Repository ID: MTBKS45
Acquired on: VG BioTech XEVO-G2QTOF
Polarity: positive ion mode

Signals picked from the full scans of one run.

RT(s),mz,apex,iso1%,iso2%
109,136.076,7.5e3,12,-
109,119.050,1.1e3,-,-
109,182.082,1.8e4,-,-
109,123.045,1.9e3,14,-
109,166.059,1.6e3,11,-
110,145.050,9.3e2,-,-
110,231.084,1.5e3,-,-
110,470.108,1.4e3,-,-
111,233.115,1.3e3,9,-
113,86.097,1.1e4,8,-
113,132.103,4.1e4,9,-
116,137.063,1.2e3,9,-
117,133.106,3.2e3,12,-
117,210.063,3.1e3,8,-
117,372.115,2.6e3,17,14
117,583.161,1.3e3,35,13
117,583.172,1.3e3,-,-
117,160.080,1.4e3,-,-
118,215.140,4.1e3,12,-
121,180.089,3.2e3,-,-
122,141.960,1.6e3,-,-
122,254.162,1.6e3,-,-
125,146.061,1.5e3,14,-
132,226.072,4.8e3,-,-
132,210.077,1.6e3,20,-
132,209.046,2.1e3,13,-
132,180.067,1.4e3,-,-
133,164.072,1.1e3,14,-
135,128.952,9.7e2,-,-
136,247.129,2.5e3,-,-
140,131.050,5.9e3,11,-
140,103.055,2.3e3,13,-
140,166.087,8.9e4,12,1
140,120.081,7.6e4,11,-
140,149.061,4.1e3,-,-
140,107.050,9.4e2,12,-
143,240.051,1.8e4,13,2
146,162.056,9.1e2,-,-
147,127.040,1.1e3,-,-
147,231.052,9.7e2,-,-
149,220.119,2.6e3,-,-
151,110.021,8.9e2,-,-
152,229.156,2.6e3,15,-
152,128.951,9.5e2,-,-
153,158.082,1.5e3,13,-
159,188.111,1.2e3,-,-
159,238.094,1.4e3,-,-
160,110.021,1.1e3,-,-
162,229.156,1.9e3,18,-
166,111.021,9.6e2,-,-
168,144.082,1.2e3,-,-
169,188.071,1.4e5,13,1
169,205.098,3.6e4,16,-
169,159.093,3.2e3,-,-
169,237.088,1.2e3,-,-
169,130.066,9.4e2,-,-
169,146.061,6.6e3,12,-
169,132.082,1.5e3,-,-
173,155.035,1.3e3,-,-
174,110.021,1.0e3,-,-
175,180.052,2.0e3,9,-
176,132.049,8.6e2,-,-
176,162.042,1.2e3,15,-
176,324.094,8.9e2,-,-
177,111.021,1.2e3,-,-
178,186.957,1.6e3,-,-
178,283.176,9.2e2,-,-
180,263.140,2.4e3,18,-
180,128.952,9.1e2,13,-
182,207.066,1.1e3,-,-
183,279.135,1.0e3,22,-
184,249.089,9.4e2,-,-
185,414.163,1.1e3,-,-
186,252.110,3.9e3,14,-
186,202.127,3.1e3,-,-
189,502.990,1.1e3,-,-
189,207.060,2.5e4,14,6
189,130.066,9.3e3,-,-
189,189.049,9.9e2,-,-
189,369.113,4.8e3,22,-
189,331.130,2.2e3,-,-
190,422.024,1.6e3,43,-
190,131.070,9.7e2,-,-
195,741.224,8.7e3,-,-
195,433.113,5.1e3,21,5
195,742.228,3.8e3,30,6
195,595.167,5.2e3,39,-
196,207.062,1.2e3,-,-
197,110.021,1.2e3,-,-
197,116.071,8.6e2,-,-
202,224.069,1.4e3,-,-
202,207.066,1.1e4,14,-
202,225.077,2.8e3,-,-
204,262.109,9.8e2,20,-
204,469.159,1.5e3,22,-
204,308.114,4.2e3,15,-
204,130.066,8.4e2,-,-
204,262.106,9.0e2,22,-
204,141.959,1.2e3,12,-
205,207.139,1.3e3,11,-
206,427.123,9.0e2,34,-
212,1343.351,1.0e3,-,-
212,432.260,1.7e3,-,-
212,149.097,8.6e2,-,-
212,207.139,7.0e3,16,-
213,189.128,8.9e2,-,-
214,432.259,1.0e3,-,-
215,177.079,1.1e3,11,-
215,237.070,4.6e3,-,-
215,160.077,4.6e3,14,-
215,399.122,1.9e3,27,10
215,235.181,4.8e4,19,-
216,237.189,1.0e3,-,-
218,233.086,1.4e3,-,-
218,209.155,1.1e3,23,-
218,191.144,8.5e2,-,-
220,303.135,5.0e3,-,-
220,325.056,3.3e3,-,-
220,326.062,1.3e3,-,-
220,433.114,2.4e3,-,-
221,595.167,5.3e3,33,12
222,172.097,5.6e3,-,-
224,235.181,1.2e3,-,-
225,231.052,1.4e3,-,-
226,345.117,9.4e2,-,-
226,127.040,1.3e3,-,-
228,128.952,9.9e2,-,-
237,130.967,1.6e3,-,-
238,579.171,1.1e4,33,10
238,433.112,1.4e4,26,5
239,182.082,1.4e3,-,-
241,147.045,1.4e3,-,-
242,158.962,4.6e3,-,-
242,182.081,1.0e3,-,-
243,110.021,1.6e3,-,-
243,219.102,1.9e3,15,-
243,207.138,1.6e3,-,-
245,112.019,8.5e2,13,-
246,147.044,1.3e3,-,-
247,111.021,1.9e3,-,-
248,186.957,1.7e3,-,-
249,182.191,8.5e2,22,-
250,355.118,2.1e3,27,-
253,112.019,8.5e2,-,-
253,325.107,1.4e3,-,-
254,229.976,1.0e3,-,-
255,392.044,9.7e2,-,-
255,574.274,2.4e3,-,-
255,363.069,2.1e3,-,-
255,1076.165,1.0e3,-,-
255,573.271,5.4e3,-,-
255,735.086,1.5e3,-,-
255,226.080,1.3e3,-,-
255,207.066,1.3e5,14,-
256,1075.164,2.0e3,-,-
256,116.071,1.0e3,-,-
256,358.113,8.6e2,-,-
256,350.008,8.6e2,-,-
256,340.079,1.1e4,36,-
256,323.077,2.8e3,-,-
256,175.040,1.0e4,16,-
256,225.077,7.0e3,-,-
256,379.043,1.6e3,16,-
256,325.056,2.9e3,-,-
256,209.071,2.5e3,-,-
256,386.144,1.5e3,-,-
256,147.045,1.4e3,-,-
256,703.148,1.2e3,-,-
256,331.119,1.8e3,-,-
256,735.087,1.4e3,48,-
256,517.135,2.7e3,-,-
256,383.113,2.3e3,24,-
256,679.152,1.8e3,40,-
256,231.066,1.0e3,-,-
256,647.126,1.4e4,35,12
257,513.102,1.9e3,29,-
257,391.067,1.0e3,26,-
257,339.072,1.7e3,-,-
258,366.174,1.6e3,-,-
259,365.171,6.7e3,-,-
259,212.093,2.0e3,-,-
260,436.031,8.8e2,28,-
260,358.113,2.2e3,-,-
260,395.007,9.8e2,-,-
260,435.026,1.4e3,-,-
260,386.145,1.2e3,23,-
261,379.043,1.4e3,-,-
261,735.090,9.5e2,-,-
263,793.295,1.0e3,-,-
267,183.086,1.0e3,-,-
267,164.071,4.1e3,15,-
268,182.082,9.3e3,-,-
268,207.140,9.7e2,-,-
268,335.161,2.2e3,19,-
268,207.138,9.4e2,-,-
280,575.177,1.4e3,-,-
287,182.082,6.6e3,13,-
287,164.072,2.2e3,-,-
287,335.162,2.4e3,-,-
290,182.986,9.4e2,-,-
